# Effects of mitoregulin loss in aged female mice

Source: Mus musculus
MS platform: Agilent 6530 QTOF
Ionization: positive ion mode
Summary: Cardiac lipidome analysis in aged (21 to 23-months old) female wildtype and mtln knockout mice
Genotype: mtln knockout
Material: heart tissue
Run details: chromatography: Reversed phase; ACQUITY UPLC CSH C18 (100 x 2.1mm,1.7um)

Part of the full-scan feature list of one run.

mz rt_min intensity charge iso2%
121.122 15.01 4.8e3 - -
213.197 15.03 2.7e3 - -
1281.207 15.06 1.9e3 - -
242.285 15.07 3.0e3 1 -
1033.013 15.07 2.4e3 - -
288.290 15.09 2.2e4 - -
874.788 15.09 4.8e3 - -
949.927 15.09 3.3e3 - -
289.115 15.09 3.1e3 - -
1252.238 15.09 1.6e3 - -
1045.013 15.10 3.2e3 - -
960.906 15.10 2.9e3 - -
1284.128 15.10 2.8e3 1 -
944.874 15.10 2.5e3 1 -
1269.172 15.10 2.4e3 - -
956.876 15.10 2.2e3 1 -
993.928 15.10 2.1e3 - -
930.860 15.10 1.9e3 - -
980.885 15.10 1.9e3 - -
873.786 15.10 1.9e3 - -
934.894 15.10 1.9e3 - -
1419.056 15.10 1.8e3 1 -
1253.222 15.10 1.7e3 1 -
962.920 15.10 1.7e3 - -
848.775 15.10 1.7e3 - -
984.901 15.11 3.3e3 1 -
982.891 15.11 2.7e3 - -
1071.027 15.11 2.6e3 - -
1045.998 15.11 2.4e3 1 -
981.896 15.11 2.3e3 - -
973.909 15.11 2.0e3 - -
1233.143 15.11 2.0e3 1 -
928.845 15.11 1.8e3 - -
931.876 15.11 1.8e3 - -
764.574 15.12 8.1e3 - -
211.193 15.12 7.2e3 - -
1123.045 15.12 6.1e3 1 -
1193.115 15.12 2.3e3 1 -
933.890 15.12 1.9e3 - -
954.870 15.12 1.9e3 1 -
